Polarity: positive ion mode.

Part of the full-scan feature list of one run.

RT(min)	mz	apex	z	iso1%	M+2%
9.14	404.202	3.5e1	-	-	-
9.14	795.347	1.8e1	-	-	-
9.15	114.969	1.2e1	-	-	-
9.18	411.148	1.2e1	-	-	-
9.18	110.019	3.2e1	-	-	-
9.18	112.513	1.2e1	-	-	-
9.19	184.985	1.9e1	-	-	-
9.20	112.959	2.3e1	-	-	-
9.20	143.960	1.8e1	-	-	-
9.21	425.129	1.7e1	-	-	-
9.22	100.508	3.1e1	-	-	-
9.22	156.966	1.5e1	-	-	-
9.22	171.992	1.3e1	-	-	-
9.23	141.958	5.6e1	-	-	-
9.23	157.999	1.2e1	-	-	-
9.24	404.207	2.7e1	-	-	-
9.24	795.330	1.4e1	-	-	-
9.24	117.932	1.3e1	-	-	-
9.25	171.987	1.4e1	-	-	-
9.28	111.985	2.0e1	-	-	-
9.30	112.015	6.3e1	-	-	-
9.31	112.961	2.0e1	-	-	-
9.33	186.958	5.5e1	-	-	-
9.33	241.885	2.0e1	-	-	-
9.34	159.963	1.7e1	-	-	-
9.34	113.016	1.1e1	-	-	-
9.35	140.994	1.5e1	-	-	-
9.37	184.979	1.9e1	-	-	-
9.38	158.003	1.5e1	-	-	-
9.38	171.990	1.3e1	-	-	-
9.40	145.938	1.5e1	-	-	-
9.40	165.987	1.1e1	-	-	-
9.43	111.520	2.4e1	-	-	-
9.48	182.976	1.8e1	-	-	-
9.51	186.959	5.7e1	-	-	-
9.51	139.988	2.8e1	-	-	-
9.51	111.981	2.5e1	-	-	-
9.52	156.973	1.3e1	-	-	-
9.53	141.960	5.5e1	-	-	-
9.53	158.003	1.2e1	-	-	-
9.55	130.967	6.4e1	-	-	-
9.57	159.967	2.0e1	-	-	-
9.58	110.018	3.6e1	-	-	-
9.61	158.001	1.2e1	-	-	-
9.62	111.521	1.7e1	-	-	-
9.63	111.981	2.4e1	-	-	-
9.65	113.013	1.4e1	-	-	-
9.65	303.873	1.1e1	-	-	-
9.67	184.986	2.3e1	-	-	-
9.68	100.509	3.0e1	-	-	-
9.68	115.962	2.6e1	-	-	-
9.69	241.883	2.1e1	-	-	-
9.71	182.985	1.6e1	-	-	-
9.72	139.989	3.2e1	-	-	-
9.72	112.519	1.4e1	-	-	-
9.73	111.516	2.3e1	-	-	-
9.73	154.988	2.1e1	-	-	-
9.74	115.966	2.4e1	-	-	-
9.75	156.963	1.3e1	-	-	-
9.75	183.073	1.1e1	-	-	-
9.76	143.961	2.2e1	-	-	-
9.76	169.977	1.9e1	-	-	-
9.76	117.959	1.4e1	-	-	-
9.76	153.981	1.1e1	-	-	-
9.77	184.982	2.5e1	-	-	-
9.78	186.956	5.4e1	-	-	-
9.80	139.983	3.5e1	-	-	-
9.80	143.956	2.1e1	-	-	-
9.80	241.888	2.1e1	-	-	-
9.82	182.976	2.3e1	-	-	-
9.83	111.982	2.4e1	-	-	-
9.85	112.959	2.1e1	-	-	-
9.85	100.014	1.0e1	-	-	-
9.86	159.967	1.9e1	-	-	-
9.87	141.959	5.5e1	-	-	-
9.87	183.082	1.0e1	-	-	-
9.89	111.520	2.2e1	-	-	-
9.91	145.938	1.9e1	-	-	-
9.94	114.970	1.2e1	-	-	-
9.97	184.981	1.7e1	-	-	-
9.98	111.980	2.3e1	-	-	-
9.98	117.957	1.8e1	-	-	-
9.99	138.967	1.1e1	-	-	-
10.00	141.962	5.5e1	1	18	-
10.00	140.992	2.5e1	-	-	-
10.00	112.517	1.3e1	-	-	-
10.01	169.975	1.7e1	-	-	-
10.01	140.998	1.1e1	-	-	-
10.03	139.985	3.1e1	-	-	-
10.04	115.964	2.6e1	-	-	-
10.08	111.521	2.3e1	-	-	-
10.09	114.972	1.1e1	-	-	-
10.11	139.988	3.3e1	-	-	-
10.11	114.075	1.0e1	-	-	-
10.12	115.967	3.1e1	-	-	-
10.15	699.358	2.1e1	-	-	-
10.16	338.236	1.1e1	-	-	-
10.16	140.994	1.6e1	-	-	-
10.16	730.281	1.4e1	-	-	-
10.17	353.277	2.9e1	-	-	-
